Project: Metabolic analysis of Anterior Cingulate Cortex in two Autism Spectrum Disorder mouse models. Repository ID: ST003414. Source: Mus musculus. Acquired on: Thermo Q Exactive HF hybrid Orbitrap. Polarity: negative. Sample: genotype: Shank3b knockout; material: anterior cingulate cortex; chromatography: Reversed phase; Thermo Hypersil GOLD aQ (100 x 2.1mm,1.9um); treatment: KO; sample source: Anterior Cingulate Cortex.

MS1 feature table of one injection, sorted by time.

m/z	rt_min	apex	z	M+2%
236.0361	2.08	1.9e5	-	-
112.0521	2.09	6.6e5	1	-
483.1176	2.10	1.0e5	-	-
116.9071	2.11	2.0e5	-	-
131.9448	2.12	1.1e5	-	-
235.9122	2.13	2.0e5	-	-
234.9148	2.13	1.2e5	-	-
368.9847	2.14	1.4e5	-	-
116.9251	2.14	1.0e5	-	-
124.0408	2.14	2.8e5	-	-
130.0902	2.14	1.2e5	-	-
212.0911	2.14	1.1e5	-	-
235.9089	2.15	2.8e5	-	-
116.9215	2.15	4.8e5	-	-
234.9114	2.15	1.8e5	-	-
130.9446	2.16	8.3e5	-	-
279.0396	2.16	4.2e5	1	33
306.0588	2.16	4.1e5	-	-
360.9986	2.16	2.8e5	-	-
386.9954	2.16	2.4e5	-	-
235.0446	2.16	1.4e5	-	-
375.0145	2.16	1.8e5	1	-
373.9184	2.16	1.1e5	-	-
414.9307	2.16	1.0e5	-	-
325.0663	2.17	1.1e5	-	-
303.0842	2.18	3.9e5	-	-
200.0569	2.18	2.1e5	-	-
289.0684	2.18	1.7e5	-	-
235.0383	2.18	1.7e5	-	-
234.9873	2.18	1.3e5	-	-
235.9069	2.18	2.8e5	-	-
110.0252	2.18	2.1e5	-	-
152.0357	2.18	1.1e5	-	-
360.0015	2.19	3.8e5	-	-
359.0040	2.19	3.4e5	-	-
208.9507	2.20	5.7e5	1	-
191.9843	2.21	8.1e5	-	-
355.9102	2.22	2.7e5	-	-
113.9266	2.22	1.7e5	-	-
181.0511	2.22	1.6e5	-	-
116.9513	2.24	2.1e5	-	-
412.9342	2.24	3.5e5	-	-
175.9631	2.24	1.3e5	-	-
238.9694	2.26	9.3e5	-	-
236.0427	2.26	2.4e5	-	-
220.9607	2.27	4.4e5	1	-
116.9066	2.27	2.2e5	-	-
411.9367	2.28	4.7e5	-	-
372.9195	2.28	1.8e5	-	-
130.0809	2.28	1.0e5	-	-
130.0922	2.28	1.1e5	-	-
235.0447	2.28	1.3e5	-	-
308.0448	2.30	2.9e5	-	-
116.9250	2.30	1.2e5	-	-
377.1236	2.30	1.0e5	-	-
265.0370	2.30	9.8e4	-	-
247.0266	2.30	4.3e5	-	-
212.0910	2.30	2.4e5	-	-
378.1212	2.30	2.2e5	-	-
484.0083	2.30	9.6e4	-	-
441.9974	2.31	1.6e5	-	-
483.0105	2.31	1.3e5	-	-
100.9340	2.31	3.0e5	-	-
116.9076	2.32	1.0e5	-	-
292.0343	2.32	9.7e4	-	-
246.0287	2.32	2.6e5	-	-
293.0323	2.32	2.3e5	-	-
308.0526	2.32	1.3e5	-	-
410.9389	2.33	2.8e5	-	-
440.9996	2.33	1.2e5	-	-
248.0238	2.33	1.0e5	-	-
306.0501	2.34	8.9e5	-	-
368.9280	2.37	6.1e5	-	-
357.9049	2.37	1.2e5	-	-
121.0300	2.38	6.9e5	-	-
236.0398	2.38	2.9e5	-	-
229.0392	2.38	1.7e5	-	-
413.9321	2.39	2.2e5	-	-
236.0361	2.40	2.3e5	-	-
235.9881	2.40	2.3e5	-	-
234.9900	2.40	1.5e5	-	-
176.9611	2.40	1.1e5	-	-
201.0260	2.41	8.4e5	-	-
235.9853	2.41	2.5e5	-	-
116.9314	2.42	1.6e5	1	-
235.0384	2.43	1.5e5	-	-
442.0535	2.43	1.2e5	-	-
176.9507	2.44	2.1e5	-	-
235.9560	2.44	9.9e4	-	-
174.9552	2.44	5.3e5	-	-
235.9105	2.45	2.8e5	-	-
356.9077	2.45	2.5e5	-	-
335.9756	2.45	9.6e4	-	-
234.9883	2.45	1.5e5	-	-
211.9291	2.47	1.4e5	-	-
371.9206	2.47	7.0e5	-	-
236.0400	2.47	2.9e5	-	-
116.9519	2.47	1.9e5	-	-
217.0036	2.48	8.0e5	-	-
240.9689	2.48	2.5e5	-	-
235.9052	2.48	2.2e5	-	-
234.9079	2.48	1.3e5	-	-
486.8651	2.49	1.1e5	-	-
116.9228	2.50	2.4e5	-	-
177.9687	2.50	1.1e6	-	-
211.9198	2.52	4.3e5	-	-
235.9097	2.52	3.0e5	-	-
116.9068	2.52	2.1e5	-	-
176.9708	2.52	1.6e5	-	-
221.9586	2.53	9.5e5	-	-
222.9560	2.53	1.8e5	-	-
116.9523	2.54	1.9e5	-	-
235.9050	2.55	2.0e5	-	-
234.9079	2.55	1.2e5	-	-
234.9621	2.55	1.2e5	-	-
546.8864	2.55	1.0e5	-	-
190.9864	2.56	2.0e5	-	-
447.9036	2.57	2.8e5	-	-
446.9057	2.57	1.2e5	-	-
318.0295	2.57	1.0e5	-	-
167.9300	2.57	1.0e5	-	-
448.9015	2.58	2.8e5	-	-
236.0364	2.61	2.4e5	-	-
166.0514	2.63	1.9e5	-	-
116.9309	2.64	2.4e5	-	-
112.0521	2.65	5.6e5	-	-
236.0435	2.65	2.0e5	-	-
237.9781	2.65	2.0e5	-	-
235.0453	2.65	1.3e5	-	-
116.9058	2.66	2.0e5	-	-
235.9088	2.66	3.0e5	-	-
476.0944	2.66	2.5e5	1	-
237.9731	2.67	2.3e5	-	-
449.8992	2.67	1.6e5	-	-
121.0299	2.68	6.8e5	-	-
234.9115	2.68	1.8e5	-	-
116.9510	2.72	1.9e5	-	-
203.0236	2.72	1.3e5	-	-
271.9411	2.72	9.6e5	-	-
121.0299	2.72	7.0e5	-	-
287.9950	2.75	3.7e5	-	-
245.9843	2.75	1.8e5	1	-
116.9240	2.78	9.7e4	-	-
235.9126	2.79	1.8e5	-	-
234.9150	2.79	1.1e5	-	-
236.0403	2.80	2.8e5	-	-
235.0421	2.80	1.7e5	-	-
116.9066	2.81	1.9e5	-	-
236.0428	2.82	2.5e5	-	-
235.0447	2.82	1.4e5	-	-
116.9060	2.85	2.1e5	-	-
236.0361	2.87	2.3e5	-	-
235.9052	2.87	2.2e5	-	-
116.9505	2.87	1.7e5	-	-
235.0379	2.87	1.4e5	-	-
202.0267	2.88	1.1e5	-	-
116.9308	2.89	2.6e5	-	-
535.0857	2.93	9.9e4	-	-
234.9083	2.93	1.4e5	-	-
116.9250	2.95	9.8e4	-	-
267.1575	2.97	9.9e4	-	-
235.9118	2.97	2.0e5	-	-
266.9974	2.98	2.3e5	-	-
234.9897	2.98	1.3e5	-	-
116.9523	2.99	2.7e5	-	-
118.9273	2.99	5.0e5	-	-
285.8886	2.99	1.9e5	-	-
116.9050	3.00	2.2e5	1	-
234.9818	3.00	2.2e5	-	-
236.0361	3.00	1.8e5	-	-
116.9065	3.01	2.5e5	-	-
267.1486	3.01	2.2e5	-	-
282.2527	3.02	1.5e5	-	-
267.1568	3.03	2.5e5	-	-
116.9311	3.03	2.2e5	-	-
236.0431	3.03	1.8e5	-	-
235.0449	3.03	1.2e5	-	-
267.1007	3.04	1.0e5	-	-
116.9240	3.05	1.0e5	-	-
235.0386	3.07	1.3e5	-	-
234.9888	3.07	1.3e5	-	-
116.9516	3.11	2.6e5	-	-
236.0395	3.11	2.6e5	-	-
235.0416	3.11	1.7e5	-	-
235.9120	3.12	2.2e5	-	-
154.9478	3.14	9.5e4	-	-
114.9345	3.15	8.1e5	-	-
112.0521	3.15	5.2e5	-	-
268.0712	3.15	3.4e5	-	-
235.9051	3.15	1.9e5	-	-
266.9990	3.17	3.5e5	1	-
267.0908	3.17	3.9e5	-	-
267.0874	3.17	3.7e5	-	-
234.9898	3.17	1.1e5	-	-
385.0103	3.18	2.0e5	-	-
500.9519	3.18	1.5e5	-	-
266.9917	3.18	3.7e5	-	-
236.0367	3.18	2.1e5	-	-
192.9118	3.18	1.2e5	-	-
116.9056	3.19	2.8e5	-	-
501.9498	3.19	1.3e5	1	-
267.0606	3.19	2.6e5	-	-
267.1479	3.19	2.5e5	-	-
196.9027	3.19	1.4e5	-	-
116.9511	3.20	2.5e5	-	-
429.0209	3.20	1.5e5	-	-
383.0152	3.20	3.2e5	-	-
499.9544	3.20	1.3e5	-	-
234.9898	3.20	1.0e5	-	-
392.9960	3.21	2.0e5	1	-
114.9496	3.21	1.0e5	-	-
303.0508	3.21	1.0e5	-	-
366.9994	3.22	4.4e5	1	-
592.0736	3.22	2.0e5	1	-
430.0186	3.22	1.8e5	-	-
536.1587	3.22	1.7e5	-	-
591.0753	3.22	1.0e5	-	-
384.0129	3.22	7.3e5	-	-
445.0319	3.22	6.2e5	1	15
135.0317	3.22	5.6e5	-	-
112.0521	3.22	4.9e5	-	-
116.9215	3.22	3.9e5	-	-
116.9240	3.22	1.1e5	-	-
365.0512	3.22	1.0e5	-	-
330.0700	3.23	1.5e5	-	-
535.1555	3.24	7.1e5	-	-
349.0773	3.24	5.1e5	1	-
195.9062	3.24	3.7e5	-	-
234.9109	3.24	1.6e5	-	-
116.9060	3.25	2.7e5	-	-
235.9091	3.25	2.5e5	-	-
236.0434	3.25	1.4e5	-	-
118.9331	3.25	1.4e5	-	-
411.0066	3.25	1.9e5	-	-
240.8713	3.25	1.3e5	-	-
234.9885	3.25	1.3e5	-	-
297.2444	3.25	9.8e4	-	-
156.8953	3.26	3.9e5	-	-
316.8909	3.26	2.3e5	-	-
267.0957	3.27	1.4e5	-	-
550.1665	3.27	1.1e5	-	-
116.9520	3.27	2.8e5	-	-
234.9622	3.28	1.1e5	-	-
267.1591	3.29	1.0e5	-	-
253.2180	3.31	1.0e5	-	-
160.8932	3.31	4.3e5	-	-
116.9314	3.32	2.8e5	-	-
266.9987	3.32	2.7e5	-	-
116.9524	3.32	2.5e5	-	-
235.0406	3.32	1.6e5	-	-
116.9334	3.32	1.3e5	-	-
235.9093	3.32	2.5e5	-	-
236.0430	3.32	2.1e5	-	-
234.9888	3.32	1.4e5	-	-
267.1575	3.33	1.6e5	-	-
236.0386	3.33	2.6e5	-	-
235.9125	3.33	1.4e5	-	-
116.9250	3.33	1.2e5	-	-
234.9119	3.34	1.6e5	-	-
236.0356	3.34	1.3e5	-	-
116.9066	3.36	2.4e5	-	-
235.0442	3.37	1.3e5	-	-
116.9512	3.38	2.1e5	-	-
267.1498	3.38	1.5e5	-	-
235.9063	3.39	2.3e5	-	-
234.9089	3.39	1.4e5	-	-
235.9122	3.40	1.8e5	-	-
116.9056	3.42	2.1e5	-	-
234.9110	3.42	1.6e5	-	-
236.0435	3.43	1.7e5	-	-
235.0454	3.43	1.1e5	-	-
116.9522	3.43	2.2e5	-	-
399.0240	3.44	1.6e5	-	-
398.0262	3.44	1.1e5	-	-
116.9310	3.44	2.9e5	-	-
235.9118	3.48	1.9e5	-	-
116.9072	3.48	1.6e5	-	-
134.0478	3.48	1.5e5	-	-
116.9512	3.50	1.9e5	-	-
236.0406	3.54	2.5e5	-	-
234.9146	3.54	1.2e5	-	-
365.1361	3.54	2.7e5	-	-
234.9113	3.56	1.6e5	-	-
235.0441	3.57	1.5e5	-	-
235.9088	3.57	2.6e5	-	-
259.1306	3.60	9.6e4	-	-
116.9062	3.61	2.0e5	-	-
236.0435	3.61	1.6e5	-	-
164.8959	3.62	2.6e5	-	-
236.0386	3.65	2.6e5	-	-
235.0404	3.65	1.5e5	-	-
234.9891	3.67	1.3e5	-	-
235.9121	3.67	1.7e5	-	-
116.9073	3.67	1.3e5	-	-
234.9146	3.67	1.1e5	-	-
116.9513	3.68	2.0e5	-	-
234.9621	3.71	1.1e5	-	-
235.9074	3.71	2.5e5	-	-
234.9101	3.72	1.5e5	-	-
235.9116	3.73	2.1e5	-	-
116.9071	3.73	1.5e5	-	-
234.9141	3.73	1.3e5	-	-
116.9525	3.73	1.9e5	-	-
235.0434	3.73	1.6e5	-	-
235.0394	3.76	1.5e5	-	-
116.9055	3.79	2.0e5	-	-
112.0521	3.79	5.2e5	-	-
161.8946	3.79	2.5e5	-	-
235.9115	3.80	1.9e5	-	-
116.9071	3.80	1.5e5	-	-
234.9142	3.80	1.2e5	-	-
236.0406	3.81	2.5e5	-	-
116.9519	3.81	1.9e5	-	-
235.0424	3.81	1.6e5	-	-
229.9305	3.82	2.2e5	-	-
235.9059	3.83	2.3e5	-	-
234.9086	3.83	1.4e5	-	-
116.9309	3.83	1.9e5	1	-
235.0397	3.85	1.4e5	-	-
116.9055	3.86	1.9e5	-	-
234.9900	3.86	1.3e5	-	-
116.9069	3.87	1.7e5	-	-
116.9504	3.88	1.4e5	-	-
235.0378	3.88	1.1e5	-	-
116.9516	3.90	1.9e5	-	-
235.9057	3.91	2.1e5	-	-
235.0379	3.92	1.2e5	-	-
235.9130	3.93	1.3e5	-	-
235.9094	3.94	2.5e5	-	-
187.0981	3.96	2.3e5	-	-
121.0300	3.97	7.2e5	-	-
162.9315	3.98	4.5e5	-	-
116.9521	3.98	2.1e5	-	-
121.0300	4.00	9.5e5	-	-
235.9119	4.00	1.9e5	-	-
116.9072	4.00	1.6e5	-	-
234.9146	4.00	1.2e5	-	-
116.9514	4.01	2.1e5	-	-
116.9057	4.02	2.1e5	1	-
116.9216	4.02	2.7e5	-	-
240.9092	4.03	2.1e5	-	-
116.9502	4.03	1.1e5	-	-
235.9131	4.04	1.2e5	-	-
236.0430	4.06	1.6e5	-	-
235.0448	4.06	1.0e5	-	-
234.9113	4.07	1.5e5	-	-
116.9057	4.08	2.2e5	-	-
234.9621	4.08	1.1e5	-	-
121.0300	4.09	8.7e5	-	-
116.9526	4.11	2.0e5	1	-
116.9070	4.11	1.9e5	-	-
162.8940	4.16	6.2e5	-	-
112.0521	4.16	5.2e5	-	-
116.9513	4.17	2.0e5	-	-
235.9060	4.18	2.2e5	-	-
234.9086	4.18	1.3e5	-	-
236.0439	4.19	1.2e5	-	-
116.9311	4.20	2.4e5	1	-
235.0391	4.21	1.4e5	-	-
236.0438	4.22	1.4e5	-	-
235.9119	4.26	2.1e5	-	-
234.9146	4.26	1.2e5	-	-
116.9313	4.28	2.2e5	-	-
116.9054	4.28	1.8e5	-	-
158.8937	4.29	2.5e5	-	-
234.9896	4.30	1.3e5	-	-
236.0435	4.31	1.8e5	-	-
236.0392	4.34	2.5e5	-	-
116.9515	4.34	1.9e5	-	-
235.9055	4.35	2.0e5	-	-
234.9621	4.38	9.7e4	-	-
116.9065	4.43	1.9e5	-	-
234.9124	4.43	1.5e5	-	-
236.0358	4.43	1.4e5	-	-
116.9520	4.45	1.7e5	-	-
235.9049	4.45	1.5e5	-	-
116.9067	4.47	1.8e5	-	-
116.9308	4.48	2.4e5	-	-
116.9522	4.48	2.0e5	-	-
234.9873	4.49	1.4e5	-	-
236.0442	4.50	1.1e5	-	-
235.0420	4.53	1.6e5	-	-
116.9055	4.54	2.0e5	-	-
235.0384	4.54	1.2e5	-	-
116.9313	4.54	2.3e5	-	-
116.9510	4.55	1.9e5	-	-
159.8944	4.57	4.1e5	-	-
234.9621	4.57	1.0e5	-	-
235.9077	4.57	2.6e5	-	-
234.9103	4.57	1.6e5	-	-
235.0448	4.57	1.0e5	-	-
235.9113	4.58	2.1e5	-	-
236.0360	4.59	1.9e5	1	-
235.9132	4.61	1.4e5	-	-
190.0548	4.61	9.5e4	-	-
234.9818	4.62	1.8e5	-	-
116.9513	4.63	2.1e5	-	-
116.9322	4.64	2.0e5	-	-
116.9350	4.64	1.0e5	-	-
236.0424	4.64	2.0e5	-	-
